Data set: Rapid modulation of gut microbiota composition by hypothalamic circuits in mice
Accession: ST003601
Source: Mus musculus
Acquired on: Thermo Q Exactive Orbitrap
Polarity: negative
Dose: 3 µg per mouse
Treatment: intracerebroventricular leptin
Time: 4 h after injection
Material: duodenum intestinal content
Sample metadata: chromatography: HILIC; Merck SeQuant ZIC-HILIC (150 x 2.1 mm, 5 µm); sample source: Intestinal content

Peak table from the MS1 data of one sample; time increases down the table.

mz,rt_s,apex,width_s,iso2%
150.982,142,3.6e5,13,-
182.982,142,3.5e5,65,-
242.947,142,3.4e5,13,-
497.240,142,3.3e5,10,-
178.000,142,3.1e5,13,-
369.065,142,3.0e5,10,-
245.114,142,2.8e5,16,-
289.020,142,2.7e5,13,-
134.866,142,2.3e5,53,-
244.944,142,2.2e5,13,-
228.983,142,1.8e5,92,-
425.182,142,1.6e5,17,-
249.008,142,1.6e5,13,-
364.086,142,1.5e5,16,-
321.046,142,1.5e5,13,-
152.979,142,1.5e5,10,-
215.104,142,1.5e5,13,-
815.488,142,1.2e5,13,-
191.021,142,1.2e5,23,-
443.252,142,1.1e5,23,-
391.179,142,1.0e5,10,-
439.070,142,1.0e5,23,-
372.149,142,9.9e4,13,-
162.895,142,9.5e4,36,-
307.031,142,8.1e4,16,-
112.983,142,7.5e4,33,-
153.032,142,5.3e4,16,-
137.977,142,5.1e4,17,-
137.001,142,3.7e4,17,-
793.505,145,3.9e5,13,-
115.001,145,3.8e5,13,-
540.336,145,3.4e5,23,-
417.214,145,2.9e5,13,-
299.000,145,2.6e5,13,-
495.223,145,2.6e5,13,-
376.180,145,2.5e5,23,-
223.058,145,2.3e5,13,-
795.520,145,1.8e5,13,-
228.985,145,1.6e5,43,-
357.178,145,1.6e5,13,-
373.151,145,1.3e5,20,-
467.301,145,5.8e4,33,-
334.133,149,8.4e5,23,-
197.976,149,3.0e5,13,-
403.155,149,2.9e5,13,-
203.021,149,1.6e5,16,-
451.198,149,1.1e5,13,-
379.139,152,7.4e5,13,-
381.136,152,2.8e5,13,-
413.218,152,2.3e5,20,-
183.005,152,1.4e5,33,-
389.219,152,1.1e5,16,-
229.010,152,1.0e5,56,-
360.124,152,9.9e4,16,-
285.146,152,9.2e4,13,-
445.209,152,8.8e4,13,-
244.986,152,4.8e4,46,-
217.018,155,7.8e5,10,-
133.016,155,7.2e5,13,-
538.320,155,6.7e5,23,-
431.229,155,6.0e5,23,-
133.052,155,5.4e5,13,-
401.205,155,4.9e5,13,-
130.931,155,4.8e5,16,-
529.284,155,4.3e5,13,-
386.165,155,4.1e5,13,-
169.052,155,3.9e5,39,-
427.198,155,3.8e5,13,-
83.026,155,3.8e5,39,-
368.118,155,3.6e5,13,-
545.277,155,3.6e5,13,-
245.984,155,3.3e5,16,-
84.010,155,3.0e5,13,-
492.242,155,2.9e5,13,-
306.138,155,2.8e5,13,-
128.019,155,2.8e5,10,-
251.060,155,2.7e5,13,-
165.024,155,2.6e5,16,-
348.149,155,2.4e5,13,-
159.031,155,2.3e5,16,-
254.015,155,2.3e5,33,-
105.021,155,2.3e5,13,-
144.925,155,2.2e5,72,-
271.005,155,2.2e5,16,-
316.123,155,2.1e5,20,-
79.957,155,2.1e5,26,-
332.118,155,1.9e5,16,-
493.245,155,1.6e5,36,-
142.052,155,1.6e5,23,-
440.212,155,1.6e5,13,-
155.000,155,1.5e5,23,-
543.281,155,1.5e5,16,-
221.031,155,1.4e5,29,-
441.214,155,1.4e5,10,-
110.977,155,1.3e5,13,-
102.021,155,1.3e5,13,-
118.905,155,1.2e5,33,-
432.207,155,1.2e5,29,-
391.270,155,1.2e5,20,-
116.908,155,1.2e5,29,-
325.184,155,1.0e5,23,-
72.993,155,1.0e5,26,-
311.169,155,9.4e4,26,-
259.022,155,9.2e4,16,-
174.024,155,9.2e4,36,-
607.349,155,9.1e4,23,-
69.009,155,7.0e4,43,-
310.932,155,6.9e4,16,-
158.011,155,6.6e4,46,-
355.199,155,6.5e4,23,-
140.011,155,6.2e4,92,-
771.521,159,8.4e5,16,-
250.068,159,8.0e5,10,-
390.159,159,7.0e5,16,-
246.992,159,5.2e5,16,-
510.290,159,5.1e5,13,-
225.047,159,5.1e5,10,-
193.051,159,4.2e5,13,-
408.134,159,3.9e5,13,-
301.141,159,3.7e5,13,-
362.164,159,3.2e5,26,-
137.047,159,2.8e5,10,-
231.932,159,2.8e5,46,-
274.087,159,2.7e5,16,-
103.005,159,2.6e5,13,-
202.073,159,2.5e5,13,-
96.010,159,2.4e5,56,-
723.499,159,2.3e5,20,-
647.345,159,2.2e5,13,-
82.947,159,2.2e5,20,-
727.530,159,2.1e5,10,-
139.005,159,2.0e5,16,-
144.993,159,1.9e5,56,-
265.148,159,1.8e5,16,-
369.214,159,1.7e5,20,-
124.072,159,1.6e5,13,-
579.391,159,1.6e5,13,-
431.193,159,1.6e5,20,-
513.252,159,1.5e5,20,-
237.044,159,1.5e5,13,-
403.199,159,1.5e5,13,-
115.041,159,1.4e5,20,-
232.119,159,1.4e5,10,-
354.138,159,1.3e5,20,-
552.299,159,1.3e5,20,-
386.193,159,1.3e5,13,-
609.366,159,1.3e5,20,-
84.944,159,1.2e5,16,-
114.021,159,1.0e5,20,-
767.493,159,9.7e4,13,-
163.041,159,9.5e4,10,-
126.021,159,9.2e4,72,-
116.930,159,8.8e4,23,-
434.222,159,8.5e4,13,-
237.026,159,8.4e4,56,-
446.185,159,8.2e4,13,-
410.167,159,8.2e4,33,-
159.067,159,7.9e4,62,-
138.972,159,7.8e4,16,-
220.963,159,7.1e4,33,-
92.976,159,7.1e4,66,-
137.026,159,6.6e4,49,-
156.006,159,6.3e4,49,-
140.037,159,6.1e4,59,-
125.001,159,6.0e4,39,-
158.992,159,5.8e4,39,-
182.998,162,2.7e5,55,-
311.074,162,1.4e5,20,-
206.997,162,8.2e4,13,-
137.037,162,7.6e4,46,-
419.229,165,5.1e5,13,-
308.099,165,3.7e5,20,-
257.078,165,2.7e5,13,-
293.078,165,2.5e5,13,-
244.046,165,1.6e5,13,-
244.029,165,1.5e5,16,-
118.017,165,6.3e4,118,-
135.021,165,4.9e4,36,-
507.259,165,4.3e4,13,-
190.073,168,5.8e5,13,-
134.051,168,4.6e5,13,-
164.013,168,3.2e5,20,-
414.199,168,2.0e5,13,-
179.003,168,2.0e5,23,-
699.499,168,1.6e5,20,-
191.032,168,1.5e5,16,-
166.010,168,1.3e5,13,-
507.223,168,1.3e5,20,-
174.042,168,1.1e5,16,-
371.095,168,8.7e4,13,-
129.034,168,8.2e4,20,-
314.172,168,5.7e4,13,-
380.175,168,3.6e4,13,-
215.104,172,7.4e5,13,-
261.007,172,4.4e5,16,-
443.192,172,3.0e5,13,-
175.026,172,2.8e5,13,-
138.057,172,2.0e5,23,-
318.102,172,1.8e5,29,-
162.840,172,1.6e5,26,-
